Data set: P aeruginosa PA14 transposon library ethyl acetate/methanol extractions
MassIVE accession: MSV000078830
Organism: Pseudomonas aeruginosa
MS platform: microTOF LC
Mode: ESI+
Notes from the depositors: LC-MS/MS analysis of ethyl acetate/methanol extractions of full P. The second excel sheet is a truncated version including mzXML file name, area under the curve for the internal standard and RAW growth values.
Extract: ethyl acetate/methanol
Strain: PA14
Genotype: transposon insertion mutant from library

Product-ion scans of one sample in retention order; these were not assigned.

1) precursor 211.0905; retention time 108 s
|| Mass || Height ||
|| 167.0603 || 27 ||
|| 168.0688 || 999 ||
|| 169.0708 || 122 ||
|| 182.0829 || 78 ||
|| 183.0918 || 311 ||
|| 184.0949 || 34 ||
|| 196.0631 || 426 ||
|| 197.0685 || 65 ||
|| 211.0867 || 586 ||

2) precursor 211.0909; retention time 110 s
|| Mass || Height ||
|| 140.0519 || 34 ||
|| 141.0600 || 21 ||
|| 154.0672 || 21 ||
|| 168.0687 || 999 ||
|| 169.0712 || 90 ||
|| 181.0735 || 42 ||
|| 182.0826 || 70 ||
|| 183.0914 || 357 ||
|| 184.0945 || 101 ||
|| 193.0759 || 21 ||
|| 196.0641 || 373 ||
|| 197.0662 || 83 ||

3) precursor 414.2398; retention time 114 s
|| Mass || Height ||
|| 70.0661 || 22 ||
|| 72.0793 || 27 ||
|| 86.0931 || 132 ||
|| 102.0680 || 30 ||
|| 115.0900 || 28 ||
|| 116.0709 || 44 ||
|| 130.0511 || 96 ||
|| 143.1196 || 99 ||
|| 147.0753 || 369 ||
|| 148.0769 || 36 ||
|| 150.0687 || 23 ||
|| 156.0856 || 25 ||
|| 158.0507 || 25 ||
|| 171.1468 || 44 ||
|| 183.0822 || 22 ||
|| 211.1090 || 38 ||
|| 213.1230 || 283 ||
|| 214.1592 || 22 ||
|| 227.1037 || 184 ||
|| 228.1043 || 25 ||
|| 244.1306 || 999 ||
|| 245.1329 || 78 ||
|| 246.1354 || 32 ||
|| 266.0528 || 22 ||
|| 281.0316 || 28 ||
|| 286.1732 || 22 ||
|| 314.1826 || 22 ||
|| 384.7016 || 26 ||

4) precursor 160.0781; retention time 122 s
|| Mass || Height ||
|| 91.0526 || 67 ||
|| 92.0493 || 67 ||
|| 96.0484 || 48 ||
|| 105.0504 || 77 ||
|| 117.0573 || 147 ||
|| 118.0593 || 44 ||
|| 130.0683 || 61 ||
|| 142.0633 || 115 ||
|| 144.0477 || 50 ||
|| 160.0756 || 999 ||

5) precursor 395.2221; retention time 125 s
|| Mass || Height ||
|| 70.0628 || 154 ||
|| 71.0656 || 71 ||
|| 86.0888 || 113 ||
|| 110.0703 || 490 ||
|| 113.0646 || 71 ||
|| 137.0957 || 113 ||
|| 155.0921 || 504 ||
|| 167.1118 || 81 ||
|| 180.0676 || 83 ||
|| 183.1475 || 104 ||
|| 199.1063 || 78 ||
|| 217.1165 || 348 ||
|| 233.1027 || 81 ||
|| 235.1169 || 159 ||
|| 238.1415 || 92 ||
|| 244.1627 || 104 ||
|| 245.1139 || 186 ||
|| 249.1003 || 382 ||
|| 251.1103 || 76 ||
|| 266.1255 || 999 ||
|| 276.1637 || 99 ||
|| 281.1952 || 90 ||
|| 300.1585 || 78 ||
|| 314.1600 || 85 ||
|| 318.3882 || 117 ||
|| 328.1405 || 83 ||
|| 331.1030 || 74 ||
|| 363.1794 || 78 ||

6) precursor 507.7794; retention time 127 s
|| Mass || Height ||
|| 98.0578 || 107 ||
|| 110.0711 || 143 ||
|| 155.0959 || 184 ||
|| 159.0943 || 111 ||
|| 160.0818 || 122 ||
|| 181.0951 || 115 ||
|| 183.1485 || 107 ||
|| 191.0809 || 206 ||
|| 208.1109 || 295 ||
|| 217.1212 || 999 ||
|| 235.1180 || 174 ||
|| 237.1230 || 236 ||
|| 246.1191 || 211 ||
|| 249.0966 || 113 ||
|| 266.1271 || 496 ||
|| 294.1155 || 120 ||
|| 295.1527 || 172 ||
|| 296.1592 || 109 ||
|| 300.1388 || 111 ||
|| 314.1719 || 619 ||
|| 322.1791 || 124 ||
|| 327.1615 || 184 ||
|| 345.1717 || 381 ||
|| 346.1476 || 353 ||
|| 363.1794 || 507 ||
|| 473.2259 || 172 ||
|| 474.2111 || 304 ||
|| 491.2306 || 188 ||

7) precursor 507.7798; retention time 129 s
|| Mass || Height ||
|| 110.0700 || 105 ||
|| 155.0959 || 219 ||
|| 180.1106 || 107 ||
|| 181.0981 || 169 ||
|| 191.0823 || 206 ||
|| 199.1118 || 134 ||
|| 208.1085 || 204 ||
|| 217.1190 || 999 ||
|| 235.1216 || 237 ||
|| 237.1179 || 214 ||
|| 246.1165 || 115 ||
|| 266.1222 || 231 ||
|| 295.1558 || 119 ||
|| 300.1508 || 112 ||
|| 314.1703 || 757 ||
|| 315.1701 || 232 ||
|| 318.1578 || 116 ||
|| 328.1849 || 130 ||
|| 328.6898 || 123 ||
|| 337.1914 || 110 ||
|| 345.1673 || 542 ||
|| 346.1533 || 219 ||
|| 363.1797 || 355 ||
|| 446.2122 || 115 ||
|| 473.2253 || 151 ||
|| 474.2098 || 381 ||
|| 475.2147 || 139 ||
|| 476.2541 || 128 ||

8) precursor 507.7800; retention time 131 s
|| Mass || Height ||
|| 70.0623 || 157 ||
|| 110.0674 || 218 ||
|| 122.0541 || 130 ||
|| 155.0908 || 249 ||
|| 159.0948 || 214 ||
|| 181.0966 || 137 ||
|| 191.0821 || 225 ||
|| 195.1153 || 225 ||
|| 213.1253 || 201 ||
|| 217.1179 || 999 ||
|| 218.1235 || 117 ||
|| 226.1159 || 117 ||
|| 234.1259 || 123 ||
|| 235.1173 || 196 ||
|| 237.1187 || 163 ||
|| 238.1318 || 132 ||
|| 266.1255 || 534 ||
|| 277.1664 || 130 ||
|| 314.1725 || 593 ||
|| 327.1555 || 110 ||
|| 345.1743 || 128 ||
|| 346.1546 || 236 ||
|| 363.1770 || 459 ||
|| 446.2173 || 240 ||
|| 474.2102 || 287 ||
|| 475.2038 || 172 ||
|| 476.2619 || 119 ||
|| 491.2379 || 123 ||

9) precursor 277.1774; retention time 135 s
|| Mass || Height ||
|| 70.0640 || 856 ||
|| 73.0785 || 73 ||
|| 84.0422 || 375 ||
|| 86.0953 || 591 ||
|| 98.0717 || 73 ||
|| 100.0752 || 122 ||
|| 102.0487 || 62 ||
|| 115.0904 || 89 ||
|| 126.0553 || 114 ||
|| 130.0517 || 305 ||
|| 147.0747 || 232 ||
|| 152.0823 || 70 ||
|| 165.1294 || 135 ||
|| 166.1246 || 81 ||
|| 169.1307 || 611 ||
|| 183.1494 || 999 ||
|| 184.1523 || 64 ||
|| 194.1463 || 64 ||
|| 197.1264 || 110 ||
|| 211.1430 || 914 ||
|| 212.1437 || 93 ||
|| 227.1051 || 216 ||
|| 228.0988 || 66 ||
|| 237.1982 || 79 ||
|| 244.1304 || 209 ||
|| 264.2088 || 141 ||
|| 265.2038 || 73 ||
|| 266.1881 || 77 ||

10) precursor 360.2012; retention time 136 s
|| Mass || Height ||
|| 70.0595 || 80 ||
|| 84.0410 || 68 ||
|| 86.0652 || 54 ||
|| 98.0956 || 58 ||
|| 104.0509 || 66 ||
|| 120.0764 || 87 ||
|| 121.0843 || 78 ||
|| 133.1055 || 56 ||
|| 146.1139 || 49 ||
|| 153.0901 || 64 ||
|| 173.1055 || 49 ||
|| 181.0986 || 78 ||
|| 183.1444 || 142 ||
|| 184.1534 || 52 ||
|| 195.1153 || 47 ||
|| 201.1208 || 81 ||
|| 204.2478 || 68 ||
|| 213.1218 || 70 ||
|| 215.0964 || 80 ||
|| 218.1310 || 49 ||
|| 226.0721 || 52 ||
|| 229.1528 || 999 ||
|| 230.1557 || 66 ||
|| 237.0903 || 47 ||
|| 247.1182 || 66 ||
|| 263.1385 || 153 ||
|| 282.1549 || 68 ||
|| 300.1353 || 45 ||

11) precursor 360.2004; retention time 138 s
|| Mass || Height ||
|| 70.0627 || 151 ||
|| 87.0972 || 25 ||
|| 98.0578 || 29 ||
|| 104.0508 || 111 ||
|| 105.0561 || 29 ||
|| 147.0855 || 29 ||
|| 150.0569 || 33 ||
|| 173.0889 || 30 ||
|| 181.1001 || 46 ||
|| 183.1513 || 144 ||
|| 184.0737 || 33 ||
|| 185.1148 || 27 ||
|| 195.1154 || 51 ||
|| 201.1106 || 81 ||
|| 202.1128 || 28 ||
|| 217.1324 || 66 ||
|| 219.0924 || 28 ||
|| 221.1066 || 25 ||
|| 228.7636 || 35 ||
|| 229.1543 || 999 ||
|| 230.1614 || 123 ||
|| 240.1097 || 25 ||
|| 244.1199 || 26 ||
|| 247.1023 || 30 ||
|| 248.1249 || 27 ||
|| 269.0558 || 30 ||
|| 269.1394 || 39 ||
|| 346.1867 || 35 ||

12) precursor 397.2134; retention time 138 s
|| Mass || Height ||
|| 70.0631 || 190 ||
|| 83.0585 || 109 ||
|| 99.0957 || 109 ||
|| 110.0699 || 302 ||
|| 113.0647 || 169 ||
|| 131.0808 || 84 ||
|| 141.1025 || 98 ||
|| 143.1188 || 190 ||
|| 155.0908 || 211 ||
|| 165.0666 || 102 ||
|| 171.1155 || 102 ||
|| 175.0989 || 106 ||
|| 195.0798 || 84 ||
|| 214.1206 || 123 ||
|| 217.1175 || 106 ||
|| 227.0988 || 91 ||
|| 229.1538 || 999 ||
|| 230.1563 || 250 ||
|| 236.1002 || 102 ||
|| 245.1367 || 127 ||
|| 248.1096 || 84 ||
|| 249.1031 || 239 ||
|| 266.1265 || 422 ||
|| 267.1250 || 169 ||
|| 277.1771 || 88 ||
|| 296.1842 || 109 ||
|| 306.0006 || 84 ||
|| 337.1853 || 113 ||

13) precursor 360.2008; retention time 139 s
|| Mass || Height ||
|| 70.0617 || 81 ||
|| 104.0530 || 138 ||
|| 181.1005 || 35 ||
|| 183.1503 || 37 ||
|| 229.1554 || 999 ||
|| 230.1588 || 100 ||
|| 239.1463 || 21 ||
|| 263.1383 || 31 ||

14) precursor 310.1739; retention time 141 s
|| Mass || Height ||
|| 70.0637 || 461 ||
|| 84.0795 || 310 ||
|| 95.0455 || 67 ||
|| 98.0390 || 79 ||
|| 104.0556 || 424 ||
|| 120.0800 || 275 ||
|| 124.0766 || 82 ||
|| 129.0963 || 117 ||
|| 130.0882 || 307 ||
|| 147.1122 || 639 ||
|| 163.0909 || 77 ||
|| 181.0976 || 129 ||
|| 183.1151 || 87 ||
|| 195.1066 || 64 ||
|| 217.1341 || 853 ||
|| 218.1347 || 84 ||
|| 219.1304 || 84 ||
|| 227.1490 || 119 ||
|| 228.1472 || 77 ||
|| 229.1110 || 67 ||
|| 244.1660 || 999 ||
|| 245.1399 || 79 ||
|| 245.1585 || 292 ||
|| 246.1259 || 72 ||
|| 254.1298 || 92 ||
|| 262.1451 || 92 ||
|| 280.1353 || 94 ||
|| 300.1700 || 198 ||

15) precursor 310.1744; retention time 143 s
|| Mass || Height ||
|| 70.0638 || 299 ||
|| 71.0657 || 51 ||
|| 71.9388 || 41 ||
|| 84.0786 || 204 ||
|| 95.0454 || 40 ||
|| 103.0493 || 44 ||
|| 104.0547 || 126 ||
|| 120.0822 || 345 ||
|| 125.0724 || 124 ||
|| 129.1055 || 111 ||
|| 130.0896 || 98 ||
|| 147.1132 || 446 ||
|| 148.1155 || 180 ||
|| 181.1240 || 100 ||
|| 202.1310 || 45 ||
|| 211.1306 || 46 ||
|| 217.1342 || 521 ||
|| 218.1436 || 148 ||
|| 226.1569 || 192 ||
|| 227.0412 || 47 ||
|| 227.1373 || 60 ||
|| 244.1664 || 999 ||
|| 245.1527 || 60 ||
|| 249.0946 || 53 ||
|| 256.1251 || 46 ||
|| 267.0834 || 43 ||
|| 300.1654 || 70 ||
|| 301.1781 || 89 ||

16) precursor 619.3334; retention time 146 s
|| Mass || Height ||
|| 101.1043 || 115 ||
|| 120.0733 || 172 ||
|| 127.0876 || 93 ||
|| 132.0823 || 118 ||
|| 141.1023 || 105 ||
|| 147.1085 || 230 ||
|| 173.0970 || 131 ||
|| 181.1039 || 137 ||
|| 201.1013 || 182 ||
|| 217.1268 || 99 ||
|| 229.1047 || 227 ||
|| 230.1574 || 188 ||
|| 244.1648 || 999 ||
|| 245.1228 || 230 ||
|| 304.2077 || 102 ||
|| 312.2310 || 115 ||
|| 334.0023 || 137 ||
|| 358.1614 || 201 ||
|| 363.1829 || 96 ||
|| 376.1679 || 444 ||
|| 377.1697 || 166 ||
|| 391.2357 || 179 ||
|| 392.2458 || 115 ||
|| 445.2229 || 128 ||
|| 492.2483 || 109 ||
|| 550.1413 || 121 ||
|| 612.8920 || 96 ||
|| 619.3244 || 310 ||

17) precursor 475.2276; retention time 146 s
|| Mass || Height ||
|| 88.0394 || 53 ||
|| 139.0504 || 22 ||
|| 154.0536 || 53 ||
|| 159.0539 || 32 ||
|| 171.0781 || 168 ||
|| 183.0563 || 31 ||
|| 183.1498 || 122 ||
|| 201.1169 || 22 ||
|| 203.0469 || 26 ||
|| 211.0771 || 23 ||
|| 211.1460 || 23 ||
|| 212.0918 || 26 ||
|| 213.0905 || 39 ||
|| 219.0806 || 260 ||
|| 229.1550 || 999 ||
|| 230.1621 || 82 ||
|| 240.1127 || 25 ||
|| 245.1306 || 27 ||
|| 248.1193 || 21 ||
|| 251.1910 || 23 ||
|| 279.1328 || 31 ||
|| 301.0586 || 35 ||
|| 340.2113 || 22 ||
|| 359.1613 || 22 ||
|| 361.1451 || 22 ||
|| 376.2002 || 24 ||
|| 412.2311 || 26 ||
|| 463.9728 || 37 ||

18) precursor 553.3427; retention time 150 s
|| Mass || Height ||
|| 70.0633 || 57 ||
|| 86.0957 || 21 ||
|| 125.0745 || 22 ||
|| 167.0788 || 80 ||
|| 183.1506 || 152 ||
|| 184.1092 || 101 ||
|| 195.0750 || 82 ||
|| 211.1432 || 147 ||
|| 212.1026 || 446 ||
|| 213.1082 || 32 ||
|| 229.1551 || 999 ||
|| 230.1575 || 86 ||
|| 239.1407 || 65 ||
|| 264.1355 || 22 ||
|| 267.1320 || 49 ||
|| 307.1768 || 23 ||
|| 308.1634 || 58 ||
|| 309.1464 || 248 ||
|| 310.1491 || 31 ||
|| 325.1855 || 189 ||
|| 326.1813 || 75 ||
|| 327.1802 || 21 ||
|| 343.1970 || 71 ||
|| 422.2395 || 28 ||
|| 423.2265 || 21 ||
|| 440.2483 || 163 ||
|| 536.3019 || 23 ||

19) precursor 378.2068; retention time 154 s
|| Mass || Height ||
|| 70.0648 || 403 ||
|| 86.0934 || 476 ||
|| 87.0972 || 283 ||
|| 125.0702 || 279 ||
|| 139.0719 || 128 ||
|| 157.0619 || 655 ||
|| 167.0838 || 937 ||
|| 175.0675 || 163 ||
|| 178.0464 || 256 ||
|| 181.1300 || 128 ||
|| 183.1249 || 163 ||
|| 184.1082 || 318 ||
|| 195.0730 || 174 ||
|| 201.1302 || 182 ||
|| 203.0657 || 596 ||
|| 212.1056 || 635 ||
|| 229.1538 || 999 ||
|| 246.1258 || 128 ||
|| 254.0768 || 135 ||
|| 263.1430 || 201 ||
|| 267.1298 || 124 ||
|| 268.1435 || 128 ||
|| 270.1491 || 225 ||
|| 278.1013 || 139 ||
|| 300.1156 || 205 ||
|| 309.1436 || 302 ||
|| 317.2637 || 155 ||
|| 340.1594 || 139 ||

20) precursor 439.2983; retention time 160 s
|| Mass || Height ||
|| 70.0641 || 103 ||
|| 86.0942 || 141 ||
|| 98.0581 || 47 ||
|| 116.0702 || 105 ||
|| 126.0546 || 21 ||
|| 183.1499 || 910 ||
|| 184.1522 || 69 ||
|| 211.1447 || 999 ||
|| 212.1457 || 113 ||
|| 229.1554 || 171 ||
|| 230.1618 || 22 ||
|| 324.2300 || 55 ||
|| 326.2072 || 148 ||

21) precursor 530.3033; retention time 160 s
|| Mass || Height ||
|| 70.0654 || 58 ||
|| 120.0817 || 183 ||
|| 127.0870 || 72 ||
|| 137.0735 || 34 ||
|| 155.0804 || 170 ||
|| 156.0808 || 30 ||
|| 183.1456 || 62 ||
|| 211.1464 || 31 ||
|| 217.1362 || 144 ||
|| 218.1366 || 64 ||
|| 229.1560 || 999 ||
|| 230.1503 || 70 ||
|| 235.1071 || 29 ||
|| 240.1855 || 46 ||
|| 245.1326 || 105 ||
|| 269.1604 || 37 ||
|| 270.1494 || 37 ||
|| 284.1285 || 46 ||
|| 286.1786 || 201 ||
|| 287.1768 || 40 ||
|| 302.1442 || 65 ||
|| 337.2270 || 43 ||
|| 383.2291 || 186 ||
|| 384.2365 || 74 ||
|| 393.2163 || 56 ||
|| 399.2012 || 43 ||
|| 446.7682 || 33 ||
|| 530.2975 || 66 ||

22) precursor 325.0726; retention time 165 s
|| Mass || Height ||
|| 71.0656 || 75 ||
|| 83.0701 || 87 ||
|| 86.9841 || 87 ||
|| 120.0205 || 63 ||
|| 143.0703 || 102 ||
|| 144.0428 || 123 ||
|| 146.0250 || 270 ||
|| 147.0236 || 90 ||
|| 159.0519 || 69 ||
|| 172.0421 || 459 ||
|| 178.0292 || 183 ||
|| 178.1398 || 63 ||
|| 182.0919 || 84 ||
|| 186.1394 || 87 ||
|| 190.0314 || 999 ||
|| 191.0366 || 117 ||
|| 192.0438 || 156 ||
|| 194.9995 || 66 ||
|| 202.1127 || 84 ||
|| 208.0273 || 99 ||
|| 209.1043 || 129 ||
|| 222.0078 || 57 ||
|| 247.1466 || 60 ||
|| 257.1562 || 63 ||
|| 280.1456 || 66 ||
|| 296.1465 || 81 ||
|| 325.0706 || 51 ||

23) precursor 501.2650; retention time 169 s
|| Mass || Height ||
|| 136.0753 || 262 ||
|| 155.0815 || 316 ||
|| 159.0783 || 102 ||
|| 173.0972 || 116 ||
|| 183.1468 || 173 ||
|| 197.1327 || 126 ||
|| 213.0912 || 323 ||
|| 217.1307 || 95 ||
|| 225.1435 || 102 ||
|| 229.0956 || 170 ||
|| 230.1145 || 999 ||
|| 231.1219 || 194 ||
|| 233.1318 || 221 ||
|| 251.1510 || 112 ||
|| 261.1337 || 200 ||
|| 274.1293 || 112 ||
|| 279.1225 || 122 ||
|| 285.1862 || 105 ||
|| 290.1515 || 116 ||
|| 301.1934 || 143 ||
|| 302.2005 || 105 ||
|| 305.1984 || 99 ||
|| 329.1808 || 160 ||
|| 337.2231 || 401 ||
|| 338.0637 || 105 ||
|| 401.1644 || 102 ||
|| 408.2224 || 170 ||
|| 415.1876 || 109 ||

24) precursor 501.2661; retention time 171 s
|| Mass || Height ||
|| 70.0606 || 68 ||
|| 86.0949 || 50 ||
|| 133.0583 || 65 ||
|| 136.0738 || 147 ||
|| 137.0811 || 47 ||
|| 155.0815 || 470 ||
|| 172.1082 || 58 ||
|| 183.0896 || 55 ||
|| 183.1486 || 269 ||
|| 184.0776 || 124 ||
|| 204.1396 || 49 ||
|| 213.0887 || 354 ||
|| 217.1340 || 215 ||
|| 229.0978 || 114 ||
|| 230.1144 || 999 ||
|| 231.1140 || 111 ||
|| 233.1291 || 122 ||
|| 240.1729 || 177 ||
|| 245.1300 || 195 ||
|| 252.1375 || 125 ||
|| 257.1260 || 49 ||
|| 261.1254 || 203 ||
|| 267.1150 || 59 ||
|| 301.1871 || 105 ||
|| 337.2230 || 165 ||
|| 365.2101 || 81 ||
|| 408.1960 || 51 ||
|| 476.2482 || 48 ||

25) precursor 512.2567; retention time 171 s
|| Mass || Height ||
|| 70.0645 || 138 ||
|| 91.0493 || 118 ||
|| 136.0755 || 341 ||
|| 183.1430 || 132 ||
|| 184.1537 || 125 ||
|| 189.1258 || 105 ||
|| 199.1247 || 138 ||
|| 213.0868 || 105 ||
|| 217.1333 || 999 ||
|| 227.1183 || 101 ||
|| 230.1169 || 196 ||
|| 252.1263 || 159 ||
|| 261.1222 || 196 ||
|| 287.1451 || 122 ||
|| 287.6963 || 135 ||
|| 309.1646 || 128 ||
|| 345.1632 || 125 ||
|| 360.6738 || 145 ||
|| 379.1096 || 105 ||
|| 382.1813 || 118 ||
|| 393.2002 || 122 ||
|| 430.7609 || 118 ||
|| 462.2379 || 142 ||
|| 500.2721 || 105 ||
|| 501.2913 || 105 ||
|| 502.2551 || 290 ||
|| 503.2276 || 105 ||
|| 509.2365 || 125 ||

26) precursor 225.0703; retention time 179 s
|| Mass || Height ||
|| 113.9654 || 24 ||
|| 117.9348 || 34 ||
|| 120.0484 || 20 ||
|| 130.0365 || 28 ||
|| 152.0488 || 164 ||
|| 153.0475 || 32 ||
|| 172.0505 || 24 ||
|| 178.0422 || 43 ||
|| 179.0612 || 999 ||
|| 180.0614 || 235 ||
|| 181.0712 || 42 ||
|| 195.0975 || 32 ||
|| 197.0768 || 20 ||
|| 207.0553 || 609 ||
|| 208.0501 || 37 ||
|| 208.1192 || 36 ||

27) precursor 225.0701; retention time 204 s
|| Mass || Height ||
|| 152.0498 || 86 ||
|| 153.0454 || 38 ||
|| 170.0594 || 30 ||
|| 171.0538 || 30 ||
|| 179.0607 || 999 ||
|| 180.0624 || 143 ||
|| 197.0703 || 53 ||
|| 207.0563 || 365 ||
|| 208.0590 || 43 ||
|| 225.0668 || 81 ||

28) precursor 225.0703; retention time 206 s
|| Mass || Height ||
|| 152.0492 || 115 ||
|| 153.0469 || 32 ||
|| 171.0586 || 25 ||
|| 179.0610 || 999 ||
|| 180.0632 || 117 ||
|| 197.0737 || 49 ||
|| 207.0565 || 215 ||
|| 208.0599 || 55 ||
|| 225.0670 || 80 ||

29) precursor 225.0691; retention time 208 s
|| Mass || Height ||
|| 153.0460 || 66 ||
|| 154.1252 || 34 ||
|| 170.0583 || 43 ||
|| 178.0465 || 43 ||
|| 179.0607 || 999 ||
|| 180.0620 || 311 ||
|| 181.0872 || 44 ||
|| 197.0696 || 114 ||
|| 199.0977 || 46 ||
|| 207.0564 || 244 ||
|| 208.0585 || 62 ||
|| 209.0677 || 82 ||
|| 210.1197 || 52 ||
|| 213.1239 || 36 ||
|| 225.0656 || 158 ||

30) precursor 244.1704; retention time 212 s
|| Mass || Height ||
|| 93.0549 || 75 ||
|| 146.0590 || 45 ||
|| 158.0668 || 75 ||
|| 159.0654 || 469 ||
|| 160.0685 || 105 ||
|| 170.0497 || 45 ||
|| 172.0738 || 356 ||
|| 173.1157 || 54 ||
|| 174.0501 || 50 ||
|| 175.0694 || 67 ||
|| 177.0355 || 49 ||
|| 184.0714 || 184 ||
|| 185.0829 || 59 ||
|| 186.0900 || 100 ||
|| 188.0707 || 23 ||
|| 189.0815 || 37 ||
|| 190.0732 || 37 ||
|| 196.0869 || 37 ||
|| 199.0613 || 65 ||
|| 200.0969 || 42 ||
|| 203.0652 || 45 ||
|| 212.1012 || 55 ||
|| 242.1469 || 120 ||
|| 244.1678 || 999 ||
